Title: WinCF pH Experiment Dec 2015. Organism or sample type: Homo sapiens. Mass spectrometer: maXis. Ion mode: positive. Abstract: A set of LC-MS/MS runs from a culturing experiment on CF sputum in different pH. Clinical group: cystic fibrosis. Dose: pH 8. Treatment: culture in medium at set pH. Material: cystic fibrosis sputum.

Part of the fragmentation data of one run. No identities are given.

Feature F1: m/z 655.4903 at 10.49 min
149.089:14 151.110:14 169.160:13 203.206:14 207.178:14 209.114:13 264.267:46 265.267:26 266.281:16 282.275:24 287.310:13 315.195:17 317.118:18 318.210:15 353.268:21 399.328:15 422.415:15 459.439:16 589.560:13 653.492:16 653.607:17 655.493:100

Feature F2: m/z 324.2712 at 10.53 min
109.102:8 112.020:7 116.055:10 122.069:7 123.079:11 132.079:11 142.081:8 148.081:7 148.980:9 167.085:9 169.100:11 170.094:8 215.154:7 230.122:9 259.101:12 261.067:10 268.145:10 305.169:9 322.172:9 322.258:9 322.299:10 324.270:100

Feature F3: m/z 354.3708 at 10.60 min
55.058:11 95.084:12 103.099:12 111.007:10 124.087:11 152.145:14 184.072:11 197.133:10 238.255:12 257.273:12 264.262:12 270.146:16 272.143:12 284.293:25 285.293:10 294.146:12 298.310:17 313.179:10 314.158:11 336.368:13 352.389:10 354.372:100

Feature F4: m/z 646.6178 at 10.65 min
136.094:9 148.124:8 163.100:8 165.112:12 252.268:13 262.250:19 263.253:11 264.266:100 265.271:31 266.281:10 282.279:26 284.235:8 373.271:8 536.565:9 577.483:8 587.457:8 589.466:10 629.608:10 643.602:15 644.490:12 644.599:13 646.620:36

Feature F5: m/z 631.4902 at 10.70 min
99.094:19 150.104:17 151.113:17 162.134:13 166.995:16 222.891:14 232.128:13 252.264:13 271.203:13 319.226:13 320.227:13 337.289:14 367.162:13 375.240:13 466.533:19 473.241:13 511.572:14 564.227:13 576.489:20 629.381:44 629.462:13 631.488:100

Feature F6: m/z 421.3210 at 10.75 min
101.094:11 123.119:11 141.118:12 150.071:11 151.139:9 167.162:9 181.082:12 184.072:9 191.148:8 196.169:9 211.086:14 259.111:9 260.206:13 263.123:10 280.294:9 319.232:12 335.113:8 336.271:17 350.378:9 403.308:8 406.350:9 421.321:100

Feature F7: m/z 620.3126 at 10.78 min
262.254:31 263.245:17 264.269:56 282.280:17 283.319:17 287.102:21 309.293:34 315.053:36 317.057:25 325.316:17 333.069:59 334.068:38 335.067:34 336.324:61 353.354:20 521.225:100 522.229:62 523.223:74 524.227:38 617.489:17 617.568:32 618.587:36

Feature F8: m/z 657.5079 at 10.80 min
101.058:10 125.136:8 135.121:10 183.205:9 207.107:10 234.990:8 257.226:9 259.167:15 260.161:8 290.297:8 292.302:9 297.237:8 319.228:12 340.282:10 348.364:9 418.416:10 433.207:9 474.484:9 597.570:8 654.400:11 655.486:14 657.508:100

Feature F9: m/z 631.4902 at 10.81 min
120.089:6 129.069:8 165.084:6 182.143:7 264.269:6 267.286:7 268.302:6 277.293:7 321.235:7 335.258:7 339.292:8 363.313:7 365.210:6 375.248:9 509.416:10 514.359:6 542.492:6 571.474:7 572.474:9 573.475:13 629.542:13 631.491:100

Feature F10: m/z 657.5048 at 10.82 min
123.112:11 139.153:10 164.010:12 165.158:11 173.130:13 218.164:10 259.166:29 264.264:11 265.271:11 294.279:10 309.276:14 319.212:17 320.226:12 335.250:12 342.294:10 356.364:13 361.274:11 384.269:11 457.469:16 522.347:13 533.528:11 657.499:100

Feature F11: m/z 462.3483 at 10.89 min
97.103:22 98.067:21 111.118:28 137.092:26 145.097:22 159.076:22 191.140:28 235.044:31 235.114:29 242.285:19 250.165:17 262.185:23 270.310:17 291.113:23 295.214:18 303.202:20 345.101:19 367.333:28 435.933:34 444.227:22 460.428:20 462.349:100

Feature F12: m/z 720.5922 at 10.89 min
95.082:7 111.125:13 123.110:9 162.978:7 184.070:100 185.076:9 186.084:10 221.222:8 282.281:10 407.347:8 441.379:8 443.465:7 451.324:8 466.531:8 504.487:7 529.563:8 577.519:41 578.521:12 579.532:12 717.520:11 718.527:20 720.591:8

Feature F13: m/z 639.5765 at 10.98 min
102.070:10 122.157:10 125.092:9 130.096:10 145.096:9 175.153:10 197.077:8 213.096:9 258.288:9 263.997:9 268.296:15 286.308:9 424.327:9 445.435:10 466.530:9 549.528:9 583.463:9 591.490:9 636.642:11 637.491:10 637.550:9 639.581:100

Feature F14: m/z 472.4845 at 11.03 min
135.003:7 145.101:7 148.977:8 185.155:7 204.139:8 217.088:9 230.248:8 244.273:7 259.280:9 264.168:8 273.296:7 283.310:7 299.306:7 313.200:7 360.658:7 403.313:7 431.396:7 469.385:8 469.534:30 470.374:17 470.530:12 472.483:100

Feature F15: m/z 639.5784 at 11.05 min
176.070:9 181.154:10 231.190:9 254.288:11 261.220:10 264.269:13 265.278:9 268.306:15 271.288:9 278.218:12 283.266:10 286.303:17 333.368:11 351.304:10 457.295:10 495.444:11 521.425:10 523.459:10 526.576:11 536.573:18 568.337:10 639.582:100

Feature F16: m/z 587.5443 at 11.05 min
125.134:13 128.125:12 151.112:17 151.144:19 197.041:13 306.283:18 307.325:15 308.291:16 350.399:11 362.333:11 431.465:13 529.418:40 529.458:25 530.476:16 531.425:16 531.475:24 541.529:11 543.445:16 585.449:26 585.511:14 585.577:11 587.546:100

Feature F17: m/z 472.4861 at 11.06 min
116.093:5 145.983:6 150.102:5 175.032:6 175.108:6 184.987:6 202.985:6 240.264:5 253.139:6 267.126:6 275.120:6 294.167:5 296.285:6 313.172:6 363.241:6 396.417:6 405.380:8 425.459:5 469.541:11 470.441:9 470.549:15 472.487:100

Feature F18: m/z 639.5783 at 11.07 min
102.074:11 197.234:12 242.252:12 268.295:19 282.281:11 283.261:27 284.260:17 286.311:11 287.101:13 316.311:11 360.330:11 393.272:12 435.423:12 510.557:30 523.547:13 525.596:11 536.567:19 537.584:12 583.459:16 620.523:11 637.487:15 639.578:100

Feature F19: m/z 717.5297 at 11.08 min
113.023:20 124.086:31 151.154:22 155.102:21 181.117:22 183.132:22 184.072:59 185.076:21 230.142:20 265.294:23 266.256:20 308.322:20 341.294:19 456.309:19 499.530:20 510.564:38 575.493:24 575.553:22 577.515:37 659.526:24 715.586:36 717.532:100

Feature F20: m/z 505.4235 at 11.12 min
121.098:53 126.076:40 135.001:39 166.093:51 220.180:37 230.055:39 251.248:39 253.183:40 256.260:49 258.276:40 264.265:38 271.275:45 284.292:100 386.232:40 387.283:41 419.420:38 449.245:43 461.432:44 503.343:52 503.420:96 503.432:67 505.429:55

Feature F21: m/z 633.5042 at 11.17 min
141.172:18 177.110:18 220.149:19 264.261:28 268.297:60 283.280:22 286.308:28 310.297:18 357.332:18 366.374:25 510.549:24 511.446:26 517.491:22 536.569:22 562.512:20 571.464:42 572.474:38 573.479:22 573.551:17 631.120:17 631.487:63 633.505:100

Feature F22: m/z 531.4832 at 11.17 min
97.105:16 121.100:15 124.088:23 133.065:16 149.129:14 166.094:17 193.129:14 263.206:17 279.227:28 306.308:14 307.296:15 490.375:14 490.454:17 493.428:16 501.366:14 528.513:15 528.557:49 528.621:24 529.414:20 529.449:24 529.544:34 531.483:100

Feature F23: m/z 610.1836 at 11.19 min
111.119:9 135.010:11 149.045:20 167.051:13 221.083:13 222.088:9 239.096:11 264.269:13 281.051:17 282.046:9 282.318:11 284.295:11 285.008:13 299.062:24 339.043:9 355.068:100 356.070:21 357.070:12 373.077:15 400.981:19 607.496:12 608.517:10

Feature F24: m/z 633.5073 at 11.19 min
97.080:20 98.918:16 211.235:16 252.277:15 253.098:18 264.136:17 311.286:17 498.106:18 510.549:18 515.483:16 536.580:36 571.465:35 572.476:23 572.528:16 573.482:40 574.485:24 600.529:16 613.517:19 631.117:17 631.492:39 631.547:18 633.505:100

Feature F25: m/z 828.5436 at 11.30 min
124.087:11 165.112:8 166.097:100 167.098:13

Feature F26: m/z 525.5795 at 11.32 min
251.260:7 254.282:8 265.270:11 266.276:8 267.283:8 268.295:36 269.304:14 270.321:9 271.306:8 282.311:31 284.284:7 286.305:10 310.287:8 464.517:11 465.513:8 492.544:7 506.558:8 522.559:19 522.596:35 522.687:7 523.591:42 525.578:100

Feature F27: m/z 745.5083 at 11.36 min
97.072:14 167.069:11 184.071:100 186.070:11 277.210:14 292.277:13 334.326:11 439.222:11 551.325:24 560.503:22 601.528:13 603.531:70 604.534:20 605.550:15 606.571:20 607.390:24 621.390:11 663.448:30 685.365:11 685.444:60 686.442:17 741.520:13

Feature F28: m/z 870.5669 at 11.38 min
150.066:12 165.111:7 166.096:7 204.111:7 206.100:6 206.172:5 206.892:7 207.015:5 207.123:100 208.113:29 208.172:6 209.106:30 209.149:6 210.113:6 213.114:5 607.397:5 685.432:6 868.696:7

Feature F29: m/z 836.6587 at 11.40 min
158.077:15 170.129:23 172.075:53 172.130:18 173.076:100 174.102:32 175.093:52 175.119:25 176.082:27 176.116:46 177.110:28 177.138:27 185.077:14 213.163:15 297.083:17 474.368:23 484.272:15 663.470:20 664.468:15 686.478:16 833.598:15 836.658:51

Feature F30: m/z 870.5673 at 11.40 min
150.064:7 165.112:21 166.094:7 184.073:5 203.129:4 204.126:6 205.107:6 205.140:8 206.089:4 206.134:9 206.896:4 207.122:100 207.147:13 208.109:27 209.104:46 210.110:4 212.192:4 213.114:7 685.428:5 686.438:4 687.431:5 868.675:4
